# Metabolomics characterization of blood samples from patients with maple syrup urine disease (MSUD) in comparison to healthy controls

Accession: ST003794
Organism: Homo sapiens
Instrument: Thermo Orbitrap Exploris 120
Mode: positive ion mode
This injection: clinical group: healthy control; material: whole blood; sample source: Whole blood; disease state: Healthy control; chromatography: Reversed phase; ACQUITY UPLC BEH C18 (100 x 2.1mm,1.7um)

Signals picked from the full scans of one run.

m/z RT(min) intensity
267.1703 1.66 1.1e6
408.1588 1.66 9.2e5
678.3275 1.66 8.9e5
784.2720 1.66 8.4e5
118.0864 1.66 8.4e5
608.2840 1.66 8.2e5
840.7211 1.66 7.9e5
612.3515 1.66 7.4e5
102.0341 1.66 6.5e5
700.3116 1.66 5.2e5
590.2385 1.66 5.0e5
316.1578 1.66 4.2e5
123.0555 1.66 4.0e5
610.3359 1.66 1.4e6
624.3146 1.66 1.1e6
448.2109 1.66 8.7e5
562.2428 1.66 7.9e5
274.2012 1.66 7.8e5
449.2143 1.66 7.2e5
576.2588 1.66 6.8e5
314.1961 1.66 5.9e5
234.1158 1.66 5.7e5
198.0761 1.66 5.6e5
514.2219 1.66 5.4e5
628.2733 1.66 5.4e5
784.5391 1.66 5.3e5
634.3355 1.66 4.5e5
718.3227 1.66 4.5e5
606.3040 1.66 4.2e5
840.2193 1.67 1.7e6
528.2933 1.67 1.5e6
905.2368 1.67 1.5e6
582.2677 1.67 1.4e6
634.3009 1.67 1.3e6
840.0765 1.67 1.1e6
610.2994 1.67 9.6e5
590.2735 1.67 9.0e5
574.2432 1.67 7.6e5
707.3251 1.67 6.3e5
248.1315 1.67 6.1e5
187.0787 1.67 6.1e5
702.3271 1.67 6.0e5
606.2686 1.67 5.8e5
636.3168 1.67 5.5e5
580.2526 1.67 4.9e5
212.1645 1.67 4.6e5
460.2112 1.67 4.6e5
442.6937 1.67 4.3e5
242.1750 1.67 4.0e5
504.2012 1.67 1.2e6
592.2888 1.67 1.2e6
312.2168 1.67 7.8e5
319.1282 1.67 5.3e5
592.2538 1.67 5.2e5
588.2579 1.67 4.8e5
203.0855 1.67 4.3e5
632.2848 1.67 4.0e5
442.2430 1.67 3.6e5
310.2012 1.68 9.6e5
247.1112 1.68 7.1e5
287.2329 1.68 7.0e5
220.0968 1.68 6.8e5
183.1015 1.68 5.9e5
281.1859 1.68 5.8e5
688.3115 1.68 5.6e5
704.3065 1.68 5.2e5
132.1020 1.68 1.1e6
572.2633 1.68 8.1e5
690.3273 1.68 8.0e5
546.2474 1.68 6.4e5
609.3230 1.68 6.2e5
337.1047 1.68 5.0e5
367.2379 1.68 4.6e5
402.1977 1.68 3.6e5
316.1754 1.68 3.6e5
682.3012 1.68 3.3e5
329.1594 1.68 3.1e5
660.3171 1.69 1.5e6
321.1307 1.69 1.3e6
464.2423 1.69 1.2e6
596.3203 1.69 1.1e6
500.2063 1.69 1.0e6
620.3220 1.69 1.0e6
135.0805 1.69 8.4e5
474.6758 1.69 5.7e5
616.2900 1.69 5.3e5
293.1608 1.69 5.2e5
462.2257 1.69 4.9e5
290.1420 1.69 4.6e5
290.1597 1.69 4.5e5
457.2408 1.69 4.5e5
486.2266 1.69 4.5e5
560.2637 1.69 4.4e5
304.1578 1.69 4.0e5
129.0547 1.69 3.7e5
199.0964 1.69 3.5e5
300.2169 1.69 3.4e5
300.1627 1.69 3.3e5
316.2118 1.69 3.2e5
245.1383 1.69 3.1e5
